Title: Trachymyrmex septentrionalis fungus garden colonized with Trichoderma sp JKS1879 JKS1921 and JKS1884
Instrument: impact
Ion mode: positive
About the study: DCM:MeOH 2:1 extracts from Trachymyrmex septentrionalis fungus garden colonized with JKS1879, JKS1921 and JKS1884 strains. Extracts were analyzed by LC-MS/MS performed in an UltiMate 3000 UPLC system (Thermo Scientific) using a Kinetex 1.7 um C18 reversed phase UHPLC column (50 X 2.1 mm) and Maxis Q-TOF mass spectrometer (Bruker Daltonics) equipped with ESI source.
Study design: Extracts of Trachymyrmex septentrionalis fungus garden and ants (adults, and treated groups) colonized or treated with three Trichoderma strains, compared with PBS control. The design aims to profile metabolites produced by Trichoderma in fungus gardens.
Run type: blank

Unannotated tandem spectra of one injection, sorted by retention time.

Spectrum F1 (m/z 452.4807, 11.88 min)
|m/z|intensidade|
|:---|:---|
|452.4838|100|
|328.3589|28|
|338.3745|11|
|300.3192|11|
|282.3162|9|
|450.4889|6|
|329.3626|6|
|382.3887|6|
|326.3273|5|
|272.2949|5|
|356.3876|5|
|339.3477|5|
|284.3192|5|
|450.4564|5|
|450.2040|4|
|100.0780|4|
|296.2623|4|
|435.4648|4|

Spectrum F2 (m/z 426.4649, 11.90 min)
|m/z|intensidade|
|:---|:---|
|338.3766|100|
|356.3867|51|
|339.3804|21|
|426.4657|19|
|272.2934|18|
|300.3251|11|
|424.4877|9|
|340.3909|8|
|357.3889|8|
|282.3164|7|

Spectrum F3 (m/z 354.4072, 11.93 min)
|m/z|intensidade|
|:---|:---|
|354.4082|100|
|155.1450|6|
|109.1050|6|
|352.2371|5|
|284.2906|5|

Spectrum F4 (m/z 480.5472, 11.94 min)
|m/z|intensidade|
|:---|:---|
|480.5477|100|
|328.3578|47|
|356.3964|18|
|284.3241|12|
|310.3541|11|
|338.3821|9|
|284.2925|5|
|423.2100|5|
|170.1493|4|
|357.3905|4|
|340.3621|4|
|478.5177|4|
|314.3330|4|
|244.2456|4|
|355.4146|4|
|356.3237|4|
|225.2323|4|

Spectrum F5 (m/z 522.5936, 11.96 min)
|m/z|intensidade|
|:---|:---|
|522.5936|100|
|268.2979|8|
|520.5668|4|
|296.3394|4|
|282.3147|4|
|270.3168|4|
|328.3544|3|
|506.5593|3|
|356.3848|3|
|297.2990|3|
|198.2200|2|
|350.3426|2|
|249.9576|2|
|275.2101|2|
|117.9652|2|
|330.8603|2|
|352.3918|2|
|109.0662|2|
|338.3686|2|
|272.3011|2|
|267.1104|2|
|284.2861|2|

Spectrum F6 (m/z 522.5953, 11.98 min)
|m/z|intensidade|
|:---|:---|
|522.5943|100|
|296.3315|10|
|268.2966|9|
|520.5768|7|
|270.3158|5|
|356.3875|5|
|506.5612|4|
|282.3214|3|
|256.2881|3|
|212.2388|3|
|153.1192|2|
|140.1495|2|
|338.3678|2|
|197.0870|2|
|507.5835|2|
|284.3469|2|
|297.3358|2|
|185.1718|2|
|462.3013|2|
|284.3275|2|
|328.3641|2|
|143.0048|2|

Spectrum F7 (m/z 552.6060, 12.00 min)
|m/z|intensidade|
|:---|:---|
|550.6216|100|
|552.6050|91|
|296.3302|56|
|356.3882|16|
|267.2671|14|
|300.3260|10|
|297.3357|9|
|298.3140|8|
|534.5903|7|
|268.2782|6|
|284.3303|6|
|272.2950|6|
|282.3156|5|
|314.3113|5|

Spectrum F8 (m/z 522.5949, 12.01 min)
|m/z|intensidade|
|:---|:---|
|522.5932|100|
|520.5819|5|
|268.2986|5|
|97.1090|4|
|270.3122|4|
|284.3351|4|
|296.3274|3|
|282.3153|3|
|520.5203|3|
|256.2972|2|
|270.2731|2|
|298.3062|2|
|356.3947|2|
|297.3306|1|
|352.3500|1|
|396.4531|1|
|506.5714|1|
|298.3488|1|
|283.2570|1|
|284.3052|1|
|130.1138|1|
|168.1481|1|

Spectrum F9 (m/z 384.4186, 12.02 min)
|m/z|intensidade|
|:---|:---|
|328.3577|100|
|338.3770|74|
|329.3611|21|
|282.3142|19|
|339.3786|18|
|382.4413|14|
|310.3452|11|
|384.4148|10|
|254.2847|10|
|256.3015|7|
|272.2956|6|
|300.3283|5|
|311.3484|5|

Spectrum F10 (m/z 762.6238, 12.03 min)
|m/z|intensidade|
|:---|:---|
|184.0751|100|
|762.6263|71|
|500.3927|51|
|498.3766|31|
|236.1535|25|
|185.0786|20|
|501.3936|19|
|502.4063|17|
|499.3773|13|
|673.5391|12|
|672.5247|11|
|759.5805|9|
|144.1043|8|
|480.3550|8|
|671.5128|8|
|674.5406|7|
|482.3781|7|
|185.9929|7|
|760.6078|7|
|503.4201|5|
|483.3847|5|

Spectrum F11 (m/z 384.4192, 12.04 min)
|m/z|intensidade|
|:---|:---|
|328.3552|100|
|338.3767|51|
|329.3592|18|
|384.4243|12|
|339.3824|12|
|282.3138|9|
|310.3451|9|
|382.4391|8|
|254.2883|5|
|100.1212|4|

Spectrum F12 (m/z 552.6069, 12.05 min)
|m/z|intensidade|
|:---|:---|
|552.6058|100|
|550.6245|96|
|296.3316|61|
|267.2694|16|
|356.3844|16|
|297.3364|12|
|300.3264|10|
|534.5977|8|
|298.3071|6|
|357.3925|5|
|314.3090|4|
|268.3003|4|
|324.3600|4|

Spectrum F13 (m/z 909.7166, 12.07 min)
|m/z|intensidade|
|:---|:---|
|781.5930|100|
|782.6010|61|
|909.7173|19|
|207.1008|12|
|780.6370|9|
|783.6132|9|
|769.5901|8|
|821.6337|7|
|669.4940|7|
|571.3512|6|
|891.7040|6|
|501.3586|6|
|597.5016|6|
|525.3565|6|
|822.6511|5|
|687.4789|5|
|525.3378|5|
|780.5812|5|
|629.4393|4|
|849.6709|4|
|367.2622|4|
|657.5095|4|

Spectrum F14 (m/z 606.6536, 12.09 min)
|m/z|intensidade|
|:---|:---|
|606.6541|100|
|352.3905|8|
|296.3291|8|
|323.3310|7|
|267.2661|5|
|284.3276|3|
|604.6728|3|
|297.3360|3|
|324.3304|3|
|604.6403|3|
|300.3254|2|
|590.6547|2|
|328.3534|2|
|356.3866|2|
|341.4125|2|
|521.5746|2|
|282.3157|2|
|326.3816|2|
|340.4050|2|
|591.6611|2|
|109.1057|1|
|338.3886|1|

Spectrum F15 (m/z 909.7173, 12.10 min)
|m/z|intensidade|
|:---|:---|
|781.5981|100|
|782.5999|57|
|207.1004|17|
|783.5941|16|
|909.7203|9|
|525.3586|8|
|780.5862|7|
|784.6078|6|
|501.3693|5|
|502.3327|5|
|597.4781|4|
|598.4986|4|

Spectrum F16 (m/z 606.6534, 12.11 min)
|m/z|intensidade|
|:---|:---|
|606.6546|100|
|267.2694|9|
|352.3909|9|
|296.3284|6|
|323.3265|6|
|604.6556|3|
|284.3271|2|
|590.6563|2|
|324.3258|2|
|354.3691|2|
|340.3948|2|
|297.3291|1|
|604.3984|1|
|353.3994|1|
|282.3116|1|
|294.3030|1|
|603.5519|1|
|312.3571|1|
|328.3569|1|
|298.3159|1|
|300.3320|1|
|284.2968|1|

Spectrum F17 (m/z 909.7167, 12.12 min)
|m/z|intensidade|
|:---|:---|
|781.5955|100|
|782.5970|41|
|783.6064|17|
|501.3506|12|
|909.7050|11|
|207.0997|9|
|780.5928|6|
|525.3634|5|

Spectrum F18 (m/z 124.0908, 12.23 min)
|m/z|intensidade|
|:---|:---|
|124.0900|100|
|107.0664|22|
|122.1012|8|
|106.0723|4|
|108.0670|3|
|122.0757|2|

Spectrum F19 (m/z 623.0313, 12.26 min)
|m/z|intensidade|
|:---|:---|
|623.0333|100|
|540.0050|78|
|477.9903|46|
|558.0121|34|
|475.9837|18|
|455.9864|18|
|393.9711|16|
|413.9802|14|
|620.7060|12|
|226.9507|11|
|331.9550|11|
|216.9233|11|
|351.9620|11|
|541.0187|9|
|457.9846|8|
|415.9751|8|
|289.9473|7|
|204.9734|6|
|125.9965|5|
|290.9272|5|
|559.0232|5|
|349.9597|5|

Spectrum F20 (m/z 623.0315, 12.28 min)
|m/z|intensidade|
|:---|:---|
|540.0038|100|
|623.0304|82|
|477.9870|51|
|558.0151|47|
|475.9913|25|
|455.9891|23|
|393.9674|21|
|351.9587|20|
|413.9729|18|
|331.9537|16|
|415.9690|13|
|620.7078|9|
|457.9822|9|
|287.9470|9|
|216.9238|9|
|226.9489|9|
|541.0069|8|
|204.9755|8|
|391.9795|7|
|602.0257|6|
|269.9378|6|
|291.9371|6|

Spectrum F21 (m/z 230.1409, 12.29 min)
|m/z|intensidade|
|:---|:---|
|230.1408|100|
|148.0895|55|
|124.0909|34|
|149.0847|21|
|189.1127|17|
|172.0901|9|
|173.0943|8|
|107.0667|6|
|213.1158|5|
|131.0630|4|
|150.0862|3|
|190.1110|3|
|214.1141|3|
|125.0916|2|
|212.2359|2|
|104.0515|2|

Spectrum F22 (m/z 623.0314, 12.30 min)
|m/z|intensidade|
|:---|:---|
|540.0049|100|
|623.0327|95|
|477.9875|42|
|393.9717|28|
|558.0125|25|
|475.9938|20|
|455.9885|18|
|226.9529|13|
|541.0078|12|
|415.9717|12|
|351.9537|12|
|413.9768|11|
|331.9513|11|
|457.9814|9|
|311.9431|7|
|289.9402|7|
|216.9239|6|
|620.6974|6|
|290.9255|6|
|478.9847|5|
|248.9749|5|
|394.9730|5|

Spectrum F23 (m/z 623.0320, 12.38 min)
|m/z|intensidade|
|:---|:---|
|540.0057|100|
|623.0314|87|
|477.9872|48|
|558.0181|33|
|455.9867|24|
|475.9930|24|
|393.9703|23|
|331.9562|21|
|413.9745|19|
|541.0077|16|
|415.9711|13|
|351.9589|8|
|353.9559|6|
|291.9382|6|
|289.9445|6|
|290.9278|6|
|329.9585|5|
|457.9859|5|
|204.9747|5|
|478.9897|5|
|287.9472|5|
|309.9510|5|

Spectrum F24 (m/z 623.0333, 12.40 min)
|m/z|intensidade|
|:---|:---|
|540.0053|100|
|623.0320|92|
|477.9893|43|
|558.0160|33|
|455.9854|22|
|475.9940|21|
|393.9702|21|
|413.9766|18|
|541.0089|14|
|415.9726|13|
|331.9526|13|
|289.9424|8|
|351.9589|8|
|395.9658|7|
|457.9812|7|
|353.9521|7|
|269.9361|6|
|559.0224|6|
|291.9395|5|
|478.9947|5|
|349.9663|4|

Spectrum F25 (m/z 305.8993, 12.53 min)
|m/z|intensidade|
|:---|:---|
|226.8944|100|
|172.8660|29|
|190.8802|21|
|253.9016|15|
|215.9034|14|
|202.8726|14|
|254.8869|14|
|208.8834|12|
|196.9007|12|
|198.8923|12|
|171.8678|11|
|227.8809|10|
|281.9014|9|
|173.8705|9|
|200.9925|9|
|249.9051|9|
|225.9049|9|
|271.9037|7|
|109.0697|7|
|221.9261|7|
|147.0082|7|
|203.8403|6|

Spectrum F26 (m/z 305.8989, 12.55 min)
|m/z|intensidade|
|:---|:---|
|226.8929|100|
|172.8646|13|
|254.8907|12|
|224.9017|11|
|246.8627|9|
|99.0492|8|
|125.9123|8|
|150.9788|7|
|213.8817|7|
|197.0186|7|
|228.8888|7|
|198.8952|7|
|282.8762|7|
|135.9765|7|
|219.8732|7|
|163.8891|7|
|201.1178|7|
|202.1096|7|
|238.9853|7|
|278.8797|7|
|280.9105|7|
|131.9771|6|

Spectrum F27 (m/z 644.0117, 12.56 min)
|m/z|intensidade|
|:---|:---|
|644.0148|100|
|602.0179|14|
|560.6812|12|
|212.9197|11|
|250.9441|10|
|246.8678|9|
|555.0064|9|
|217.8874|8|
|357.8055|8|
|280.9321|7|
|232.9301|7|
|326.8228|7|
|167.9428|6|
|429.7407|6|
|313.2219|6|
|415.9609|6|
|439.9914|6|
|395.9613|6|
|535.2075|5|
|226.9004|5|
|233.1415|5|

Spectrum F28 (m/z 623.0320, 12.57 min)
|m/z|intensidade|
|:---|:---|
|540.0060|100|
|623.0320|100|
|477.9889|40|
|558.0165|32|
|393.9698|25|
|475.9930|24|
|455.9868|21|
|413.9766|15|
|415.9711|14|
|331.9536|12|
|541.0091|12|
|457.9808|7|
|351.9606|7|
|289.9413|7|
|287.9483|5|
|478.9852|4|
|395.9675|4|

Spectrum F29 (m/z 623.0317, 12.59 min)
|m/z|intensidade|
|:---|:---|
|623.0325|100|
|540.0058|97|
|477.9889|41|
|558.0157|36|
|393.9708|25|
|475.9930|23|
|455.9876|20|
|413.9763|16|
|415.9717|16|
|331.9547|12|
|541.0093|11|
|351.9598|10|
|289.9443|8|
|457.9809|6|
|373.9637|6|
|329.9582|5|
|353.9568|5|
|287.9485|5|
|478.9874|4|
|291.9388|4|
|395.9669|4|
|559.0219|4|

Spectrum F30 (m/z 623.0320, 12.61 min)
|m/z|intensidade|
|:---|:---|
|540.0064|100|
|623.0320|90|
|477.9893|38|
|558.0173|33|
|475.9920|24|
|393.9704|23|
|455.9873|22|
|413.9756|16|
|415.9727|13|
|541.0095|12|
|331.9531|12|
|351.9609|9|
|289.9444|7|
|457.9825|6|
|353.9557|6|
|333.9499|6|
|287.9491|4|
|373.9616|4|
|269.9384|4|
|395.9645|4|
|290.9297|4|
|329.9562|4|

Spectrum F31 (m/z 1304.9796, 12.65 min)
|m/z|intensidade|
|:---|:---|
|701.9605|100|
|703.9575|49|
|622.0320|26|
|1304.9890|22|
|683.9515|11|
|702.9714|11|
|704.9597|11|
|711.9622|9|
|912.8806|5|
|1106.9066|5|
|453.9126|4|

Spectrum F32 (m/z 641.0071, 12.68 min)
|m/z|intensidade|
|:---|:---|
|602.0184|100|
|494.1473|17|
|250.9434|14|
|266.9119|13|
|339.2323|13|
|566.8600|13|
|307.9375|12|
|569.2402|12|
|622.0248|12|
|363.0136|11|
|544.9227|11|
|300.9908|11|
|624.6316|10|
|289.3459|10|
|640.9981|10|
|553.9528|10|
|293.9579|10|
|527.6915|10|
|539.9654|10|
|542.0101|10|
|539.3028|9|
|388.0604|9|

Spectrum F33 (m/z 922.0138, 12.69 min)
|m/z|intensidade|
|:---|:---|
|922.0189|100|
|622.0234|24|
|623.0375|9|
|705.9866|9|
|794.6387|7|
|301.1412|6|
|428.8324|6|
|666.7977|6|
|414.9710|6|
|647.8286|6|
|405.9920|6|
|600.4240|6|
|206.8501|5|
|252.9667|5|
|285.1521|5|
|494.0627|5|
|344.8391|5|
|178.9798|5|
|243.8743|5|
|790.9501|5|
|499.7134|5|
|839.6364|5|

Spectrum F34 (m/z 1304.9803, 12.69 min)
|m/z|intensidade|
|:---|:---|
|701.9620|100|
|703.9595|44|
|1304.9917|25|
|702.9590|19|
|622.0266|16|
|683.9474|15|
|713.9470|11|
|705.9741|10|
|1216.2910|9|
|685.9570|9|
|266.9128|8|
|670.4167|8|
|834.2102|8|
|1112.4359|7|
|1129.4536|7|
|896.7996|7|
|704.9547|6|
|705.9290|6|
|328.0451|6|
|1197.1763|6|
|191.0732|6|
|600.1443|5|

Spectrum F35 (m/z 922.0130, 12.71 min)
|m/z|intensidade|
|:---|:---|
|922.0203|100|
|622.0354|22|
|273.9485|7|
|686.2323|7|
|696.9404|7|
|305.1620|6|
|706.0150|6|
|548.8911|6|
|623.0334|6|
|472.7733|6|
|276.9020|6|
|302.1440|6|
|773.7113|5|
|789.9834|5|
|717.7988|5|
|741.6603|5|
|324.9084|5|
|584.7692|5|
|736.4819|5|
|369.7825|5|
|436.0000|5|
|882.8196|5|

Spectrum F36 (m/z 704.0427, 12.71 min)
|m/z|intensidade|
|:---|:---|
|644.0075|100|
|622.0302|24|
|582.0140|17|
|602.0222|16|
|645.0294|9|
|695.9373|7|
|601.9857|7|
|603.0170|7|
|509.0263|7|
|250.9313|6|
|369.1665|6|
|553.8931|6|
|644.9960|6|
|369.8779|6|
|277.3447|6|
|647.1102|5|
|536.7984|5|
|397.7722|5|
|271.0028|5|
|306.9772|5|
|341.2377|5|
|656.8165|5|

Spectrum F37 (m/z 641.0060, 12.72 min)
|m/z|intensidade|
|:---|:---|
|602.0252|100|
|603.0216|13|
|622.0175|12|
|641.0115|7|
|476.9784|7|
|455.9916|7|
|443.0854|6|
|253.9480|5|
|250.8607|5|
|250.9430|5|
|288.9229|5|
|541.9893|5|
|284.9219|5|
|519.5615|5|
|563.1866|5|
|441.1671|5|
|488.8455|5|
|411.7759|4|
|486.6660|4|
|587.0345|4|
|545.7288|4|

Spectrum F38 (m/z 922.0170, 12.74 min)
|m/z|intensidade|
|:---|:---|
|922.0134|100|
|622.0288|14|
|535.1257|11|
|250.8954|7|
|301.1411|6|
|739.2405|6|
|716.7915|6|
|718.7056|6|
|690.6033|5|
|705.9742|5|
|285.0628|5|
|266.9149|5|
|587.1702|5|
|694.3585|5|
|290.9010|5|
|662.9108|5|
|828.9588|5|
|230.8860|5|
|811.4304|5|
|518.7623|5|
|669.1462|5|
|723.9998|4|

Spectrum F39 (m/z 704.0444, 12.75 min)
|m/z|intensidade|
|:---|:---|
|644.0115|100|
|602.0161|28|
|645.0090|14|
|622.0165|8|
|435.9909|7|
|517.7943|7|
|380.8904|7|
|387.8301|7|
|265.2101|6|
|518.0129|6|
|374.2228|6|
|274.9077|6|
|466.1691|6|
|468.1845|6|
|640.4910|6|
|260.0107|6|
|282.8879|6|
|284.9298|6|
|686.9806|6|
|640.9717|6|
|643.8834|6|
|308.9829|6|

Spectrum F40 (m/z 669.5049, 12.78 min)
|m/z|intensidade|
|:---|:---|
|622.0299|100|
|623.0368|24|
|602.0258|18|
|540.0165|10|
|648.9991|7|
|635.9420|6|
|657.9792|5|
|637.9791|5|
|584.9572|5|
|181.1616|4|
|222.9319|4|
|624.0311|4|

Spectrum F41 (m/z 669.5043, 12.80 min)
|m/z|intensidade|
|:---|:---|
|622.0348|100|
|602.0195|26|
|623.0324|19|
|540.0077|9|
|250.9339|7|
|582.0229|5|
|477.9989|5|
|625.0401|5|
|390.8792|4|

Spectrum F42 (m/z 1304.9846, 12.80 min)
|m/z|intensidade|
|:---|:---|
|701.9597|100|
|703.9708|39|
|1304.9906|28|
|622.0277|24|
|704.9686|13|
|683.9709|12|
|702.9631|10|
|623.0468|9|
|906.9899|6|
|1168.5864|6|
|711.9747|6|
|712.9611|6|
|1243.9790|6|
|701.8973|6|
|682.5935|5|
|1133.2484|5|
|705.9492|5|
|1163.5083|5|
|1010.1346|5|
|684.9536|5|
|180.8860|5|
|288.9321|5|

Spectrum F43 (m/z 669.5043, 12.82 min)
|m/z|intensidade|
|:---|:---|
|622.0328|100|
|602.0226|32|
|623.0294|17|
|540.0106|13|
|582.0114|5|
|556.2997|5|
|649.9969|5|

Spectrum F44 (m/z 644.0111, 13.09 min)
|m/z|intensidade|
|:---|:---|
|644.0109|100|
|602.0242|78|
|582.0134|11|
|603.0318|11|
|540.0018|9|
|637.9758|8|
|520.0159|8|
|601.9567|8|
|497.9820|7|
|562.0060|6|
|619.9600|6|
|639.9626|6|
|344.8489|6|
|586.9476|6|
|443.1214|6|
|371.9637|6|
|338.2151|5|
|581.9708|5|
|599.9731|5|
|151.1158|5|
|404.9599|5|
|541.2371|5|

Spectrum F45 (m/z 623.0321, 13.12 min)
|m/z|intensidade|
|:---|:---|
|540.0055|100|
|623.0328|100|
|477.9888|38|
|558.0163|33|
|475.9939|22|
|393.9699|21|
|455.9863|18|
|415.9719|16|
|413.9776|13|
|541.0075|11|
|331.9533|11|
|351.9596|10|
|289.9452|7|
|457.9810|6|
|559.0204|5|
|290.9258|5|
|329.9572|4|
|353.9547|4|
|395.9659|4|

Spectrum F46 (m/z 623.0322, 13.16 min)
|m/z|intensidade|
|:---|:---|
|540.0059|100|
|623.0327|93|
|477.9877|41|
|558.0162|37|
|393.9696|22|
|475.9935|22|
|455.9860|20|
|415.9723|16|
|413.9775|15|
|331.9539|13|
|541.0078|12|
|351.9598|9|
|457.9834|8|
|289.9433|7|
|353.9536|6|
|373.9630|5|
|559.0209|5|
|395.9683|4|
|125.9954|4|
|287.9482|4|
|329.9585|4|

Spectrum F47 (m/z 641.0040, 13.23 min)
|m/z|intensidade|
|:---|:---|
|602.0229|100|
|582.0150|13|
|640.9977|12|
|603.0195|10|
|637.9755|7|
|173.1614|7|
|604.0175|7|
|266.9214|6|
|477.9917|5|
|518.0109|5|
|413.9795|5|
|540.0010|5|

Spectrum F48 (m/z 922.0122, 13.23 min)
|m/z|intensidade|
|:---|:---|
|922.0054|100|
|622.0273|19|
|791.0075|7|
|677.9691|6|
|220.8747|5|
|317.9289|5|
|164.9227|5|
|330.9139|5|
|644.0215|4|
|280.9061|4|
|305.1720|4|
|212.9167|4|
|790.0092|4|

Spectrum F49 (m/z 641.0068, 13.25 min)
|m/z|intensidade|
|:---|:---|
|602.0212|100|
|603.0173|14|
|604.0183|10|
|518.0001|9|
|341.2281|8|
|300.9867|8|
|499.9983|8|
|601.9442|8|
|641.0038|8|
|393.9902|7|
|447.8759|6|

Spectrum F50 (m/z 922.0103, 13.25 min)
|m/z|intensidade|
|:---|:---|
|922.0118|100|
|622.0144|10|
|316.9150|5|
|305.1741|5|
|301.1391|4|
|292.9234|4|
|306.2549|4|
|598.9008|3|
|176.9843|3|
|644.0207|3|

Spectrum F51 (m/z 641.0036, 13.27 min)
|m/z|intensidade|
|:---|:---|
|602.0234|100|
|603.0250|15|
|641.0060|9|
|538.0111|8|
|582.0113|7|
|596.9636|6|
|518.0102|6|
|546.8039|6|
|196.0198|6|
|573.9832|6|
|414.9741|6|
|248.9729|5|
|604.0003|5|
|578.7327|5|
|265.0396|5|
|517.9831|5|

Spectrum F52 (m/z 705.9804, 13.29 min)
|m/z|intensidade|
|:---|:---|
|644.0129|100|
|705.9829|42|
|602.0289|22|
|645.0256|12|
|371.9724|9|
|582.0109|8|
|518.0070|7|
|622.0271|7|
|603.0239|7|
|431.0793|6|
|685.9567|5|
|686.0145|5|
|411.1184|5|
|593.7710|5|

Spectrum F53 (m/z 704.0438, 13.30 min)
|m/z|intensidade|
|:---|:---|
|644.0131|100|
|602.0257|26|
|645.0126|19|
|685.9795|7|
|582.0136|7|
|659.9780|6|
|603.0615|6|
|622.9283|6|
|316.8759|6|
|513.3306|5|
|622.1121|5|

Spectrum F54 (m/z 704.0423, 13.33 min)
|m/z|intensidade|
|:---|:---|
|644.0107|100|
|602.0209|46|
|327.6795|19|
|645.0038|17|
|622.0255|9|
|94.8747|8|
|657.9831|7|
|376.0152|6|
|128.9903|6|
|546.8740|5|
|212.9149|5|
|520.0034|5|
|621.9722|5|
|570.9275|5|

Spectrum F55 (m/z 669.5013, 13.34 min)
|m/z|intensidade|
|:---|:---|
|622.0291|100|
|602.0285|17|
|623.0330|16|
|540.0000|15|
|519.9875|9|
|641.0040|8|
|183.1157|7|
|581.9998|7|
|407.1938|6|
|641.5138|6|
|288.9283|6|
|559.0052|5|
|359.0162|5|

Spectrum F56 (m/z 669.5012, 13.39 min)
|m/z|intensidade|
|:---|:---|
|622.0278|100|
|602.0309|29|
|623.0264|18|
|539.9957|9|
|582.0291|6|
|477.1370|6|
|477.9789|5|
|415.8131|5|
|625.0522|5|
|441.8177|5|
|505.0897|5|
|154.0231|4|

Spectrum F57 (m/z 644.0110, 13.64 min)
|m/z|intensidade|
|:---|:---|
|644.0130|100|
|602.0199|44|
|603.0328|16|
|518.0052|14|
|617.9628|12|
|540.0013|12|
|330.8817|8|
|455.9964|8|
|371.9724|8|
|208.9723|7|
|637.9783|6|
|209.0262|6|
|563.0135|6|
|302.9399|5|
|331.9492|5|
|413.8543|5|
|440.8940|5|

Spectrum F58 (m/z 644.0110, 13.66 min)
|m/z|intensidade|
|:---|:---|
|644.0113|100|
|602.0302|52|
|541.9988|15|
|582.0194|14|
|247.9344|11|
|453.9896|9|
|162.9483|8|
|517.9912|7|
|604.0269|7|
|603.0305|7|
|420.9994|6|
|562.0312|6|
|204.9747|6|
|327.9336|6|
|228.9756|6|
|289.9515|6|
|404.8219|6|
|466.7764|6|
|639.9662|6|
|362.0715|6|
|639.8893|6|
|518.0306|6|

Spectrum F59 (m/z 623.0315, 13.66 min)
|m/z|intensidade|
|:---|:---|
|540.0059|100|
|623.0322|99|
|477.9888|38|
|558.0162|31|
|393.9697|20|
|475.9927|20|
|455.9871|17|
|413.9758|15|
|415.9709|13|
|541.0090|12|
|331.9546|10|
|351.9595|8|
|457.9829|6|
|373.9652|5|
|353.9575|5|
|289.9443|4|
|290.9270|4|
|269.9376|4|
|478.9869|4|

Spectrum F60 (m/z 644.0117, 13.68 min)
|m/z|intensidade|
|:---|:---|
|644.0135|100|
|602.0272|71|
|603.0240|14|
|393.9791|9|
|540.0096|9|
|604.0317|9|
|637.9717|8|
|597.9582|8|
|403.0255|7|
|508.9510|7|
|562.0021|7|
|336.9421|7|
|355.9556|6|
|517.9868|6|
|619.9808|6|
|207.9829|6|
|266.9201|6|
|304.9970|6|
|414.9565|5|
|543.0014|5|
|358.8557|5|
|403.9223|5|

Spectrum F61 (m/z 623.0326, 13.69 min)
|m/z|intensidade|
|:---|:---|
|623.0319|100|
|540.0059|99|
|477.9895|37|
|558.0144|37|
|393.9691|21|
|475.9943|19|
|455.9857|18|
|413.9767|15|
|415.9716|12|
|541.0105|12|
|331.9529|10|
|351.9604|9|
|457.9831|6|
|289.9425|6|
|269.9373|5|
|395.9626|5|
|287.9488|4|
|353.9568|4|
|559.0221|4|

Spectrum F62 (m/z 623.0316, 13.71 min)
|m/z|intensidade|
|:---|:---|
|540.0050|100|
|623.0329|87|
|477.9890|38|
|558.0159|33|
|393.9701|25|
|475.9922|22|
|455.9861|20|
|413.9761|16|
|415.9724|16|
|541.0096|13|
|331.9527|12|
|351.9613|9|
|289.9424|7|
|457.9813|7|
|478.9861|5|
|291.9387|5|
|287.9476|5|
|395.9625|4|
|353.9544|4|
|290.9263|4|
|329.9584|4|
|559.0194|4|

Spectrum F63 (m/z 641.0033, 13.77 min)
|m/z|intensidade|
|:---|:---|
|602.0209|100|
|603.0300|11|
|641.0062|10|
|582.0237|9|
|541.9868|6|
|95.0176|6|
|517.9855|6|
|212.9887|6|
|538.0143|5|
|339.0098|5|
|331.9484|5|
|539.9989|5|
|432.9921|4|
|482.9132|4|
|331.2098|4|
|541.0010|4|

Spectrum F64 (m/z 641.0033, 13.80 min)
|m/z|intensidade|
|:---|:---|
|602.0219|100|
|640.9952|15|
|582.0208|12|
|540.0153|9|
|603.0221|8|
|272.9773|6|
|519.0107|6|
|542.0064|5|
|319.0082|5|
|427.9388|5|
|518.0129|5|
|168.0088|5|
|393.9792|4|
|524.8661|4|

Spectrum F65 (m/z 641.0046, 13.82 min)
|m/z|intensidade|
|:---|:---|
|602.0258|100|
|603.0221|12|
|582.0236|9|
|601.9379|7|
|477.9835|5|
|540.0133|5|
|562.0092|5|
|583.0173|5|
|168.0320|4|
|624.8148|4|

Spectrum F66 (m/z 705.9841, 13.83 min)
|m/z|intensidade|
|:---|:---|
|644.0130|100|
|705.9775|50|
|602.0255|29|
|645.0181|19|
|685.9725|11|
|601.9780|8|
|665.9598|6|
|538.0157|6|
|158.0129|6|
|622.0299|5|
|498.9180|5|
|522.7150|5|
